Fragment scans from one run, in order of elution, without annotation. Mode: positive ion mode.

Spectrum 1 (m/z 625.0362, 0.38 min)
ProductMz int
477.990 47
540.006 118
558.017 41
622.029 999
623.032 194

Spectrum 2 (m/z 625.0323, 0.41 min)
ProductMz int
477.989 41
540.006 116
558.017 38
622.029 999
623.032 179

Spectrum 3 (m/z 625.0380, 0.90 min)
ProductMz int
477.989 45
540.007 118
558.016 37
622.029 999
623.032 178

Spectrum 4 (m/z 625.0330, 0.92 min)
ProductMz int
477.990 45
540.007 109
558.017 32
622.029 999
623.032 179

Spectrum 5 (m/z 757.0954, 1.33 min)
ProductMz int
136.072 164
140.071 49
644.008 999
645.016 111
646.015 44

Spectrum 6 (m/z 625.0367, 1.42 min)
ProductMz int
477.990 48
540.006 115
558.017 39
622.029 999
623.031 184

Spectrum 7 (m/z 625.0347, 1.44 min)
ProductMz int
477.988 40
540.006 112
558.017 38
622.029 999
623.032 189

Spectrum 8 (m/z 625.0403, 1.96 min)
ProductMz int
477.991 44
540.006 123
558.017 41
622.029 999
623.032 192

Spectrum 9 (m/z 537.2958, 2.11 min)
ProductMz int
249.158 52
250.164 66
265.123 155
283.131 193
301.144 276
302.150 55
311.128 999
312.129 155
313.135 40
329.138 830
330.139 56
491.285 219
492.292 62
537.293 50

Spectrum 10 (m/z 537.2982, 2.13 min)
ProductMz int
249.157 282
250.164 65
265.123 102
283.133 270
301.145 314
302.150 76
311.127 999
312.136 170
329.138 874
330.141 98
491.292 119
492.300 55

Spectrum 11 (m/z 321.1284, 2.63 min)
ProductMz int
145.018 57
163.029 53
189.043 125
207.053 69
233.067 52
261.130 418
277.095 50
319.136 999
321.133 126

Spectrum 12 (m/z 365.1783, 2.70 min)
ProductMz int
277.096 37
347.167 999
348.173 209
349.175 43
365.179 467

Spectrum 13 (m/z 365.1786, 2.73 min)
ProductMz int
189.047 54
321.124 48
347.167 999
348.170 176
365.179 473

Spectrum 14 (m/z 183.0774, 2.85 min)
ProductMz int
70.981 58
98.974 106
100.029 60
100.990 666
104.029 60
112.990 76
113.035 91
113.965 73
117.037 141
119.002 302
124.990 101
126.043 147
139.051 348
143.002 183
145.017 999
146.022 66
148.054 67
161.013 85
161.064 184
163.028 848
164.028 56
181.037 110

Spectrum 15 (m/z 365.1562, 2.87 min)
ProductMz int
207.052 32
215.064 41
233.069 51
305.157 462
306.160 54
347.174 32
363.161 999
365.161 93

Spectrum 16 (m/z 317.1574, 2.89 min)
ProductMz int
317.157 999

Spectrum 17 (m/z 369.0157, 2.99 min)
ProductMz int
87.044 43
89.059 999
90.064 41
133.085 771
134.089 34
177.112 163

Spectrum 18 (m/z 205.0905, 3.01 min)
ProductMz int
98.975 53
100.991 724
113.036 62
115.005 38
117.038 135
119.000 303
124.991 73
126.044 239
137.012 86
139.051 479
143.001 117
145.017 999
146.022 49
148.056 56
161.011 59
161.064 326
163.028 853
181.037 208
183.078 143
187.026 51
189.042 650
205.090 53

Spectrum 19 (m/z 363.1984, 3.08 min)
ProductMz int
361.183 999
363.199 811

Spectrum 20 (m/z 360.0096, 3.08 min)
ProductMz int
89.060 478
133.087 999

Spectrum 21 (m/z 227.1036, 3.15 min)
ProductMz int
100.990 572
104.031 60
117.038 99
119.001 239
124.991 72
126.044 153
137.011 60
139.051 383
143.002 77
145.017 999
148.056 89
161.064 551
163.027 890
181.038 222
183.077 288
187.029 56
189.043 783
205.090 230
207.053 654
208.056 56
225.064 56
227.103 128

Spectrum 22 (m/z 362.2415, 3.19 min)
ProductMz int
89.059 5
362.242 999

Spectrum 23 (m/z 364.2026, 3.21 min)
ProductMz int
362.240 617
364.202 999

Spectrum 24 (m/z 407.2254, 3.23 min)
ProductMz int
405.210 845
407.225 999

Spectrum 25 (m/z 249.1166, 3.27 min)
ProductMz int
100.990 468
119.000 174
126.044 115
139.051 342
145.017 999
148.056 89
152.059 119
161.064 679
163.027 826
174.072 179
181.038 218
183.077 395
189.043 992
205.090 493
207.054 871
208.057 80
225.065 104
227.104 471
231.055 91
233.069 996
234.072 81
249.116 389

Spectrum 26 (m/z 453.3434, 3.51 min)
ProductMz int
100.113 185
114.090 76
196.169 256
197.176 42
209.165 95
210.148 123
213.196 337
214.201 66
223.146 45
226.190 142
228.159 81
308.272 48
309.253 59
322.249 145
323.246 88
326.281 539
327.285 64
339.282 50
435.334 472
436.343 240
451.254 209
453.345 999

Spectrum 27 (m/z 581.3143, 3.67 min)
ProductMz int
359.184 22
581.313 999

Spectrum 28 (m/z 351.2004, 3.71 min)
ProductMz int
89.059 999
133.085 729
144.077 194
177.114 206
297.993 125
349.179 207

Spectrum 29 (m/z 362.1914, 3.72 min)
ProductMz int
74.032 176
89.059 936
131.071 176
133.085 489
144.074 327
177.110 266
359.686 346
362.191 999

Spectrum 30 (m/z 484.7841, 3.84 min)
ProductMz int
87.043 138
89.060 818
101.060 157
133.085 999
177.112 253
217.104 163
233.070 165
261.131 225
305.157 405
349.184 454
350.184 123
361.181 242
393.209 525
405.210 367
406.221 117
437.235 823
438.239 210
449.235 367
450.242 123
462.240 270
481.261 453
482.267 189

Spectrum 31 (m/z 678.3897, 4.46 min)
ProductMz int
87.043 93
89.060 467
101.058 67
133.085 999
145.084 68
175.097 77
177.113 260
221.137 67
305.158 58
349.184 83
393.212 95
437.238 85
481.261 111
525.291 138
526.298 53
537.288 63
569.316 175
581.319 63
611.670 53
613.341 168
657.372 99
669.362 87

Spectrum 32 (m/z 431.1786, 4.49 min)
ProductMz int
124.937 138
142.948 8
185.115 41
287.063 135
288.066 10
429.157 6
431.178 999

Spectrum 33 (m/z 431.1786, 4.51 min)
ProductMz int
124.937 145
185.114 56
201.115 15
235.069 15
254.910 9
287.063 147
288.157 9
415.236 22
431.178 999

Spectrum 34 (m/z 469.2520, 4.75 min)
ProductMz int
125.095 53
133.086 83
199.135 104
215.127 394
216.131 75
255.117 38
273.153 58
317.176 45
339.690 75
361.198 44
381.199 44
383.215 43
383.712 60
393.210 41
469.251 999

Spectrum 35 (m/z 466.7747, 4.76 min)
ProductMz int
83.087 101
121.075 194
125.096 185
185.113 105
199.132 162
215.128 999
259.155 191
303.184 117
449.249 105

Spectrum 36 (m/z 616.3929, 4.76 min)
ProductMz int
133.084 90
137.130 106
171.100 96
215.127 153
229.144 445
273.170 83
274.930 71
284.165 80
289.940 202
317.197 155
331.957 130
393.970 163
413.987 90
415.973 112
449.209 105
455.989 190
475.991 213
477.992 398
540.007 999
558.012 379
602.349 171
613.305 80

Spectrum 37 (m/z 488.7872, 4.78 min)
ProductMz int
97.101 115
125.094 103
133.086 169
185.115 115
215.127 999
317.178 118
471.268 132

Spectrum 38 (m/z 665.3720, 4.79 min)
ProductMz int
120.984 9
229.144 10
230.145 11
463.245 8
622.026 126
623.036 25
663.357 10
665.373 999

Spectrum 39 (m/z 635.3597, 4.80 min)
ProductMz int
137.134 15
149.024 16
199.132 97
215.130 60
284.165 17
302.175 16
632.360 31
633.398 121
635.363 999

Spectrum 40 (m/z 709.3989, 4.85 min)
ProductMz int
137.134 120
148.038 51
149.023 266
154.159 55
166.049 56
177.112 46
178.048 106
284.164 46
302.174 144
449.207 189
467.217 669
468.215 173
489.199 999
490.202 270
507.214 58
511.191 48
527.145 47
533.171 82
541.188 57
693.863 65
705.886 130
709.402 580

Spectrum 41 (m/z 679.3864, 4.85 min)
ProductMz int
89.060 27
133.088 14
177.111 19
199.134 148
200.138 33
215.127 83
273.150 15
303.180 16
489.201 22
505.166 15
511.192 20
527.146 25
533.167 25
534.166 24
541.183 15
545.163 40
563.165 15
676.375 19
679.389 999

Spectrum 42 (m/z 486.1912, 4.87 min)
ProductMz int
137.129 151
143.106 999
149.024 347
166.051 206
171.004 326
215.128 154
302.174 140
388.037 203
389.031 132

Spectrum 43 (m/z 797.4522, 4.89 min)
ProductMz int
229.143 26
794.485 20
795.429 20
797.451 999

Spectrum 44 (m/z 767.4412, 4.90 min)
ProductMz int
133.087 18
177.112 15
199.133 98
201.139 18
215.128 53
216.126 12
255.120 21
259.157 15
764.434 29
765.424 25
767.440 999

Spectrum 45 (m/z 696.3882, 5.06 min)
ProductMz int
89.062 58
144.072 47
155.107 61
177.114 60
196.135 45
199.132 309
200.134 79
581.310 47
693.404 741
693.874 65
694.402 329
696.387 999

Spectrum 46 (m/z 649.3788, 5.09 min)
ProductMz int
213.148 105
302.184 25
361.209 27
647.413 66
649.376 999

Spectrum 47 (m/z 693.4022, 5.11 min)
ProductMz int
177.112 18
199.136 30
213.149 102
214.149 19
690.402 17
691.404 18
693.404 999

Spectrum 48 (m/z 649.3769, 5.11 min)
ProductMz int
89.058 34
133.083 35
213.148 156
616.354 36
633.331 41
647.352 53
649.377 999

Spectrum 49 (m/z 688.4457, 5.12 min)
ProductMz int
133.086 121
177.112 138
199.138 88
213.148 999
214.149 192
215.156 55
229.144 78
664.040 81

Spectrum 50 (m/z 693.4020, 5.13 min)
ProductMz int
89.060 38
177.112 25
213.149 108
214.149 33
317.174 22
691.385 26
693.405 999

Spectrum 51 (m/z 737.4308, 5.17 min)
ProductMz int
89.058 36
213.148 189
351.201 79
352.212 39
413.174 81
431.184 55
432.202 33
695.383 122
735.413 44
737.429 999

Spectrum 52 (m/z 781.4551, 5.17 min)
ProductMz int
89.060 18
213.148 85
351.204 30
781.456 999

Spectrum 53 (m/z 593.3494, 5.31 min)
ProductMz int
133.086 79
134.089 57
177.111 43
591.374 618
593.348 999

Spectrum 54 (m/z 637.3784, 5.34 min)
ProductMz int
133.085 36
635.269 38
635.397 515
637.378 999

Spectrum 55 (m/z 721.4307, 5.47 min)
ProductMz int
719.418 999
721.434 661

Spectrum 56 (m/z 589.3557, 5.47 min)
ProductMz int
230.138 38
244.157 41
589.357 999

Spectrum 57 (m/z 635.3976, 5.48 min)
ProductMz int
205.098 51
239.167 36
633.327 185
633.382 999
633.842 69
635.395 142

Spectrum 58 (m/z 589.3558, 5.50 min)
ProductMz int
225.182 49
589.354 999

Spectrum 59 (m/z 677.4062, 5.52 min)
ProductMz int
89.059 30
133.083 33
201.116 37
205.100 45
239.161 30
244.151 46
284.168 31
321.242 48
675.376 60
677.409 999

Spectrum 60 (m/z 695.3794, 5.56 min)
ProductMz int
693.396 51
695.377 999

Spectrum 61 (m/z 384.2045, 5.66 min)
ProductMz int
81.070 35
95.085 77
105.033 40
121.028 58
137.131 230
138.134 38
148.040 194
149.023 999
150.026 85
154.160 69
165.067 45
166.049 202
225.107 31
255.138 34
284.164 118
301.189 36
314.066 33

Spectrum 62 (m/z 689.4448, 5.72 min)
ProductMz int
80.948 14
133.084 26
319.225 21
323.258 71
324.260 18
325.258 14
375.206 13
686.410 25
687.420 39
689.444 999

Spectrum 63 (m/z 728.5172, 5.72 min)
ProductMz int
89.058 61
133.086 121
253.181 44
305.247 113
321.237 40
323.259 999
324.262 213
325.262 86
377.182 249
725.424 45
726.388 47

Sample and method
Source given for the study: Marine Sediment
Instrument: impact
Method: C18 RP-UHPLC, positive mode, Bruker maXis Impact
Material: marine reef sediment
Extract: 50% methanol
Study: SEED Sediment Samples Dec 2018
MassIVE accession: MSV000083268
